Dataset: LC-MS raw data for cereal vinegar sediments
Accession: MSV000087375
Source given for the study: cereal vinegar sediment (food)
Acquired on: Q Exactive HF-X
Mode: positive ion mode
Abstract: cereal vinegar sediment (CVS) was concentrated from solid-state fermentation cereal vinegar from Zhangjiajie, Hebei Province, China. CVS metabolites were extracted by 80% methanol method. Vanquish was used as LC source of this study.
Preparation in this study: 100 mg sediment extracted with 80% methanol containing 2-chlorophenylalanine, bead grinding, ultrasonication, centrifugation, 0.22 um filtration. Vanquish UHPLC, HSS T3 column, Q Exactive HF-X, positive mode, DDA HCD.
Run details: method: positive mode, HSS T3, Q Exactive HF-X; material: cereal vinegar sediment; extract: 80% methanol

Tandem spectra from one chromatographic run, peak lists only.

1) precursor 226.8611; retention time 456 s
199.0870	999
209.0715	858
181.0765	229

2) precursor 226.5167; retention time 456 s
199.0871	999
209.0717	833
181.0766	226

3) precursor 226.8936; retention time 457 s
199.0871	999
209.0715	835
181.0765	220

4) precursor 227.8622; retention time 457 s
199.0868	999
209.0712	728
181.0763	217
200.0903	169
210.0747	155
182.0799	34

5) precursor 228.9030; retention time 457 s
200.0899	999
210.0745	442
199.0869	131
182.0799	103
201.0935	86
211.0775	61
227.0820	43
57.0196	21

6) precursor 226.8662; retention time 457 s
199.0871	999
209.0717	838
181.0767	216

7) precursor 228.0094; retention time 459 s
200.0905	999
210.0750	857
182.0801	205
199.0871	111
57.0200	27
181.0765	23

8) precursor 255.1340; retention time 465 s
177.1029	999
130.0868	960
181.1341	903
237.1242	788
70.0660	633
195.1134	585
209.1292	530
187.0721	190
144.1024	181
165.1029	163
86.0972	151
135.0921	142
88.0400	123
213.1241	118
84.0451	110
149.1080	109
152.1074	106
159.0922	90

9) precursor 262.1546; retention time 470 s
70.0660	999
262.1545	877
217.0980	380
135.0922	316
245.1293	281
244.0974	182
160.0762	140
216.1023	127
86.0972	114
138.0554	109
120.0813	101
234.1130	92
178.0871	84
153.1392	84
216.0658	66
153.1029	61
116.0712	58
202.0870	57

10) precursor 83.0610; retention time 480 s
55.0551	999
83.0611	948
56.0504	932
74.0492	106

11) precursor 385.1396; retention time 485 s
385.1383	999
257.0928	588
70.0660	555
116.0713	384
86.0973	379
81.0342	244
72.0815	221
367.1293	182
192.0656	147
367.1740	141
144.1021	128
109.0288	126
177.1029	120
339.1355	117
289.1324	115
258.0993	115
120.0809	114
84.0450	110

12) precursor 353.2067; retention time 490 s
353.2065	999
335.1975	860
70.0660	452
126.0555	440
81.0343	411
289.1916	272
86.0972	264
194.0814	158
307.1661	153
144.1021	151
72.0816	137
289.1282	133
140.0713	130
122.0606	125
132.1024	125
312.1253	124
124.0396	105
178.1233	103

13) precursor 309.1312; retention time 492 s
177.0552	999
221.0793	495
309.1295	107
145.0289	87
136.0762	58
97.0291	49
222.0864	46
178.0589	46
69.0344	45
291.0753	39
96.0450	37
115.0393	29
81.0344	27
149.0214	25
86.0972	23
85.0293	22
70.0659	20

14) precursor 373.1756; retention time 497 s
373.1806	999
121.0654	485
96.0451	468
86.0972	406
70.0660	270
130.0869	250
287.1242	171
226.1206	151
144.1024	138
250.1447	96
120.0815	85
215.1400	80
329.1512	80
74.0245	78
147.0446	78
327.1321	71
355.1241	70
278.1398	66

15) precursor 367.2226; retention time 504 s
349.2136	999
367.2221	945
303.2077	380
86.0972	296
327.1144	286
70.0660	266
194.0815	258
122.0607	197
140.0710	185
307.2033	122
349.1333	117
296.1673	103
345.1248	101
132.1023	96
110.0721	96
340.1197	91
321.1452	88
175.0758	85

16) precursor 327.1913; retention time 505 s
177.0553	999
152.1076	652
86.0973	525
177.1027	503
299.1194	446
195.1136	330
317.1310	325
224.1291	312
70.0659	303
281.1501	244
120.0814	230
168.0665	180
310.1694	177
81.0344	173
309.1183	170
72.0816	169
252.1592	169
159.0926	166

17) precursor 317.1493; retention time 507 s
158.1181	999
144.1024	625
130.0867	469
86.0972	454
194.1182	403
96.0451	337
299.1175	313
271.2029	270
70.0660	237
138.0559	211
132.1024	115
158.0811	92
221.1652	90
112.1124	89
300.1245	87
72.0814	86
191.0707	86
110.0603	85

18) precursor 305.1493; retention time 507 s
305.1533	999
287.1404	323
259.1445	223
176.0802	214
148.0847	150
86.0971	150
112.0760	149
175.0758	145
287.1075	143
163.0757	133
288.1246	121
81.0345	111
246.1133	108
288.0870	107
260.1291	106
162.0561	103
259.1112	102
70.0659	100

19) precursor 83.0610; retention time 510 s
56.0504	999
55.0551	908
83.0612	797

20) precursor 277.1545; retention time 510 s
203.1185	999
277.1532	982
231.1135	933
136.0762	527
259.1423	404
120.0813	324
86.0972	306
160.0761	264
178.0871	256
233.1088	245
260.0923	245
214.1074	203
232.0974	161
132.0810	124
249.1580	123
151.0398	117
254.0598	114
177.0346	110

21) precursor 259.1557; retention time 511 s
241.1457	999
110.0845	364
81.0343	196
123.0921	184
137.0713	106
70.0660	83
242.1489	81
84.0452	81
86.0974	70
120.0812	63
130.0503	47
191.0707	46
242.0797	44
156.1027	43
231.1124	41
164.0703	40
241.0620	40
149.0597	38

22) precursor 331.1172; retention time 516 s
313.2133	999
86.0972	730
181.1341	94
69.0708	36
267.1707	29
156.1387	24
200.1289	21

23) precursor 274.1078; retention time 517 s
179.0708	999
111.0447	725
151.0759	308
215.0704	306
137.0603	298
131.0497	215
256.0971	203
126.0554	202
228.1018	187
105.0705	180
242.0213	160
260.0316	158
149.0601	133
228.0665	126
70.0660	113
87.0449	100
81.0341	94
246.1131	94

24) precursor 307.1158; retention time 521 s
219.0638	999
307.1112	228
215.1189	170
100.0766	106
177.1036	98
220.0704	86
195.1135	83
289.1204	61
261.1256	56
70.0660	44
86.0972	29
81.0344	28
109.0290	28
121.0654	27
95.0135	25
133.0273	24
261.1601	24
156.0819	24

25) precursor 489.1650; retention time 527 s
489.1597	999
245.1299	798
70.0660	551
86.0972	302
120.0811	150
110.0717	117
116.0709	106
72.0817	100
312.1712	99
471.1576	84
81.0341	81
217.1332	73
262.0711	67
211.1082	67
263.1385	49
87.1006	47
275.1390	46
445.1743	44

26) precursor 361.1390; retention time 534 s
361.1356	999
168.0662	866
315.1351	743
287.1401	344
331.1300	315
333.1452	179
184.0849	153
269.1294	135
285.1244	120
273.0377	89
289.1195	86
147.0922	78
70.0660	70
243.1126	57
343.1289	56
264.1434	55
271.1453	52
182.0690	49

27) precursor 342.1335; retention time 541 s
227.0825	999
199.0874	397
319.1467	240
209.0717	168
301.1354	116
260.0559	99
194.0821	80
131.0499	61
228.0853	61
70.0660	53
86.0972	49
213.0676	41
296.0945	28
298.1078	27
181.0769	26
238.0707	25
245.1129	25
107.0497	22

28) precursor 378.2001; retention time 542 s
163.0759	999
378.1990	601
265.1168	554
281.1484	98
135.0447	69
228.1031	60
315.1246	55
219.1117	53
154.0850	52
70.0659	44
86.0971	41
166.0481	41
120.0812	39
72.0815	36
279.1333	35
247.1059	33
213.1242	33
219.1495	26

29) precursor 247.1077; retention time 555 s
247.1072	999
149.0603	327
189.0554	162
135.0921	140
120.0813	138
70.0660	126
124.0877	87
86.0972	84
111.0446	73
197.1290	71
72.0815	69
229.0982	67
219.1028	66
137.0601	60
205.0502	59
202.0873	57
81.0341	56
201.0919	51

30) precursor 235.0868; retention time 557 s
235.0873	999
217.0503	491
189.0552	169
121.0654	20
218.0535	19
199.0404	15
207.0921	13
121.0290	13
161.0607	12

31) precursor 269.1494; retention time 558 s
241.1342	999
251.1185	171
223.1240	65
242.1376	59

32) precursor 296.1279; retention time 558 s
296.1255	999
268.0971	271
135.0448	191
143.0860	184
250.1080	182
136.0760	179
268.1334	162
109.0293	128
86.0972	128
172.0894	120
124.0397	109
165.1034	108
207.1132	94
250.1430	84
171.0812	81
200.1077	76
278.1140	75
180.1029	61

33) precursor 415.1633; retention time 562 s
245.0705	999
263.0810	337
227.0600	319
415.1674	95
268.0858	52
86.0971	48
356.1525	34
70.0660	30
327.0838	27
72.0815	26

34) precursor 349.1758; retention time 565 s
289.1557	999
349.1736	793
183.1138	440
200.1074	434
81.0344	388
252.1604	382
326.1385	321
331.1664	279
296.1303	255
303.2075	215
225.1244	211
314.1393	172
287.2011	153
305.2123	148
190.1236	125
105.0707	117
188.1076	117
284.1298	112

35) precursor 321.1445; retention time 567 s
153.0553	999
83.0501	289
169.0767	277
276.1241	213
234.1135	203
303.1710	199
275.1406	194
81.0342	156
129.1025	135
262.1078	133
109.0291	117
304.1207	109
70.0659	101
247.1460	99
86.0974	99
95.0498	88
285.1590	85
177.0558	80

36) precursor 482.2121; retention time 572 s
464.1718	999
334.1082	437
395.1377	323
352.1189	279
377.1259	234
436.1771	206
378.1345	202
446.1631	163
370.1301	154
364.1181	142
353.1270	137
354.1352	136
336.1234	130
396.1451	125
380.1147	118
394.1308	88
70.0659	66
254.0815	66

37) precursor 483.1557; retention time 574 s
465.1750	999
335.1113	353
396.1408	250
353.1221	241
437.1803	218
378.1295	215
447.1640	172
379.1374	146
354.1302	137
371.1352	119
183.0929	114
334.1065	106
70.0658	103
395.1309	103
86.0975	98
337.1267	95
365.1186	94
397.1485	88

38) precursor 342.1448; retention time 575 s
156.0814	999
196.0765	647
144.0815	430
324.1330	371
168.0813	358
158.0972	279
86.0973	256
70.0659	222
282.1116	194
296.0930	153
181.0501	133
324.0864	125
213.1017	120
84.0452	114
254.0809	92
245.1139	91
226.0871	89
296.1364	87

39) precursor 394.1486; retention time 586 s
281.1483	999
235.1422	96
182.0798	69
86.0973	58
263.1380	55
220.1339	47
72.0815	40
295.1645	34
140.0687	32
70.0660	29
116.0708	28
81.0342	25
148.0612	24
281.1854	24
154.0845	23
120.0815	20

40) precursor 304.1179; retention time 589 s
286.1082	999
84.0450	988
258.1130	904
156.0811	778
105.0704	743
244.0977	714
258.0781	634
286.0760	570
263.1055	531
230.1177	527
180.1022	526
131.0496	520
204.0657	496
86.0970	467
70.0659	419
121.0650	408
276.1234	402
216.0668	377

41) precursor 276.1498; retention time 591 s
230.1183	999
276.1508	607
202.1230	65
231.1222	64
229.1105	40
258.0767	36
235.1452	33
136.0760	32
187.0758	24
258.1122	23
234.0856	22

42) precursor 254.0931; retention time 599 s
168.1022	999
236.1287	780
254.0943	170
88.0764	43
237.1302	39
123.0809	36
149.0601	35
218.1181	34
169.1059	28
177.1028	23

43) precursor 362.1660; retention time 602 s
339.1503	999
362.1620	254
321.1403	101
70.0660	91
265.1449	85
72.0817	47
309.0770	45
264.1422	45
281.0815	43
293.1432	32
340.1517	31
120.0809	28
192.0738	26
71.0690	26
317.1188	25
203.0706	25
344.1512	25
267.0650	24

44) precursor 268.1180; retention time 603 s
227.1762	999
86.0972	492
182.1546	206
180.0662	162
198.0921	127
199.1809	127
222.1127	54
222.1506	37
114.0920	36
154.1597	35
240.1045	35
149.0605	33
155.0897	30
154.0867	29
228.1805	22
208.0076	22
136.0628	22
240.0777	21

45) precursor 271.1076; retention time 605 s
225.1038	999
151.0870	247
193.0977	236
211.0760	221
225.1601	191
183.0810	155
108.0451	117
175.0874	100
197.1651	97
86.0972	97
253.0880	91
253.1201	87
211.1096	84
165.0705	82
81.0343	81
230.0818	78
243.0655	75
119.0492	73

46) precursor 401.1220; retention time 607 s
86.0972	999
178.1235	955
383.1606	782
181.0498	769
351.0872	750
167.0710	743
177.0557	638
321.1597	631
70.0659	577
219.1043	544
212.1058	543
120.0814	512
155.0114	442
383.1065	433
355.1252	433
187.0752	403
158.1179	357
72.0818	348

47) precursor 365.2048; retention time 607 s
252.1212	999
365.2036	972
266.1372	175
234.1109	62
206.1168	57
154.0846	54
86.0971	54
347.1490	47
234.0777	42
139.0379	39
140.0708	36
178.0873	31
81.0343	28
206.0824	27
144.1026	26
319.1094	25
132.1017	25
301.1201	25

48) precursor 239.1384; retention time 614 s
239.1375	999
194.1180	848
195.1132	528
89.0605	468
138.0554	343
126.0555	342
114.0918	310
212.1292	282
195.0736	252
110.0605	224
177.1024	220
193.1359	196
222.1136	173
133.0862	170
160.0523	154
82.0659	144
137.0962	139
198.0020	128

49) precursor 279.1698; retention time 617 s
279.1734	999
203.1551	937
86.0973	297
233.1284	222
205.1352	219
162.0919	210
120.0812	200
220.1705	151
261.1517	147
70.0659	141
262.1448	120
95.0862	119
192.1031	105
234.1497	101
149.0233	101
81.0705	98
234.1134	89
148.0195	89

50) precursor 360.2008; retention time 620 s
178.0586	999
177.0553	988
165.1028	144
166.1062	131
145.0289	88
146.0323	68
183.1135	53
263.1396	49
70.0660	43
184.1172	41
147.0925	28
148.0957	25
179.0601	25

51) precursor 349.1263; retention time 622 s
303.1363	999
285.0753	963
215.1180	960
190.0870	848
303.1692	821
116.0709	764
221.1670	671
95.0130	662
81.0338	627
99.0447	561
177.0571	559
164.0701	535
157.0850	534
250.1084	514
97.0289	509
225.0550	509
135.0453	468
139.0384	459

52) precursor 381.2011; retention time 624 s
339.1346	999
313.1194	107
234.1500	88
340.1376	87
86.0970	65
244.0976	64
271.1069	63
160.0753	54
363.1329	46
228.1033	33
205.0502	28
202.0864	28
293.0810	26
279.0663	26
339.0992	24
109.0292	23
135.0442	22
335.0939	21

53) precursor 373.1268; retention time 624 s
327.1712	999
329.1881	107
86.0972	45
137.0604	42
72.0814	32
216.0667	31
175.0765	28
328.1737	26
226.1074	23
327.1364	22
291.1158	22
219.0661	21
355.2660	20

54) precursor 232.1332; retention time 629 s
232.1363	999
214.1237	239
186.0920	183
84.0453	118
214.1065	110
108.0452	95
204.1028	90
186.1287	77
214.1450	69
88.0765	64
208.9552	60
72.0816	56
173.0604	49
204.1390	42
86.0971	39
143.0864	33
171.0812	33
190.9453	32

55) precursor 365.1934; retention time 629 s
365.1984	999
252.1211	928
276.0967	99
320.0906	66
234.1103	57
152.1066	53
222.0230	50
81.0341	44
86.0968	44
154.0844	43
166.0844	40
347.1050	39
70.0660	36
206.1166	34
333.0776	34
320.1294	34
69.0707	33
323.0962	30

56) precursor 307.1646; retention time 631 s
247.0874	999
307.1659	205
248.0909	63
81.0705	37
95.0862	34
95.0497	32
69.0705	29
93.0704	29
109.1016	24
217.1351	24
289.1567	23
123.1172	23
107.0858	22
83.0498	21

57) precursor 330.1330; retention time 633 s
315.0872	999
302.1396	104
270.0781	59
178.0869	59
316.0913	58
197.0604	58
284.1285	46
242.1181	44
312.1231	42
269.0840	40
312.0889	40
95.0135	32
234.0771	31
271.0989	29
299.0914	29
284.0944	28
169.0656	27
86.0971	26

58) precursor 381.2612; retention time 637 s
381.2625	999
309.1785	67
72.0816	51
86.0974	50
81.0341	50
137.0602	46
307.0995	46
187.0875	41
363.1356	37
218.1183	36
222.1127	34
335.1420	34
120.0902	33
221.1496	32
221.1689	31
70.0656	31
190.1236	28
302.1798	27

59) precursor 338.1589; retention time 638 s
179.1186	999
207.1137	170
177.0909	73
86.0969	56
189.1023	52
320.2595	51
292.0971	44
310.1146	43
320.0913	39
292.1572	30
81.0341	30
321.1244	27
225.1234	26
109.0286	25
70.0656	23
321.0773	23
296.1285	23
81.0705	20

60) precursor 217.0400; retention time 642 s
176.0141	999
148.0190	561
166.0297	396
200.1287	303
189.0553	252
194.0244	125
91.0549	124
199.1164	122
176.9726	107
189.1057	68
158.0030	50
86.0971	48
72.0815	47
190.0874	44
161.0602	43
171.1187	38
70.0659	37
200.0719	34
